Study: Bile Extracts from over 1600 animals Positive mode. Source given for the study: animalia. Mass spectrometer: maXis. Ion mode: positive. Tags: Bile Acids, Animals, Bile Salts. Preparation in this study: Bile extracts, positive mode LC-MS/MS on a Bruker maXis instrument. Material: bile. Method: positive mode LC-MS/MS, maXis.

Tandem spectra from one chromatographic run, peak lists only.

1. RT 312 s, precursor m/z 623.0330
540.006=100.0
623.031=96.1
558.017=32.2
477.990=28.1
393.967=21.1
475.994=20.7
455.988=15.0
415.972=14.4
413.975=11.8
541.009=10.8

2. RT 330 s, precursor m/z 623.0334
540.008=100.0
623.031=93.8
558.015=38.1
477.988=30.0
455.986=22.7
475.991=20.8
393.970=18.3
331.955=15.1
413.973=11.5
541.007=11.3

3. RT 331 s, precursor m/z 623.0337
540.005=100.0
623.031=92.9
477.989=38.1
558.019=32.7
455.988=22.7
475.995=21.5
393.970=20.1
413.979=19.6
415.974=16.3
541.006=11.9

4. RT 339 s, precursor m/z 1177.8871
357.277=100.0
358.280=27.0
375.287=21.1
785.592=14.3
786.595=7.7
376.290=5.7
339.267=5.2
359.284=3.2
767.582=2.7
393.298=2.0

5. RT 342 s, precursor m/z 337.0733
337.073=100.0
228.039=88.4
227.043=79.6
225.043=56.6
226.047=51.8
229.031=41.0
302.060=31.5
299.060=27.0
300.057=18.6
301.059=17.3

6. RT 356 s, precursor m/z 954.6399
518.320=100.0
459.247=39.4
519.322=27.9
104.107=18.2
184.073=10.3
460.250=9.8
520.324=5.5
522.350=4.4
461.256=1.9
544.337=1.2

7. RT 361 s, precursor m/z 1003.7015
482.359=100.0
522.353=83.0
184.074=26.5
483.363=26.0
523.356=23.4
104.107=22.6
1003.709=9.6
504.343=7.7
524.362=5.1
484.366=4.6

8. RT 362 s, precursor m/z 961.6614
482.358=100.0
522.354=23.6
483.363=22.1
104.108=20.2
184.074=14.7
523.356=5.5
504.342=3.6
339.290=3.3
484.367=2.9
496.339=1.9

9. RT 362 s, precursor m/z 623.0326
623.036=100.0
540.003=95.4
477.994=48.4
558.023=37.6
393.967=27.9
455.988=21.6
475.988=19.9
541.009=19.7
413.980=18.9
415.977=17.4

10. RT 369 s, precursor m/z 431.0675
344.977=100.0
345.974=30.1
184.075=24.6
326.956=17.8
346.964=15.1
145.097=12.0
225.043=10.7
213.162=8.8
399.008=8.8
215.178=7.6

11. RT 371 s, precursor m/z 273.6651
184.075=100.0
228.975=65.8
216.977=63.1
104.107=53.5
190.965=49.9
198.970=23.1
131.002=19.8
244.014=17.5
246.983=16.3
172.955=13.0

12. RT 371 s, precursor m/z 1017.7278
508.375=100.0
104.108=35.5
510.357=25.9
509.382=25.7
184.075=22.2
530.358=8.0
511.362=7.5
496.343=7.3
471.283=5.9
522.369=5.6
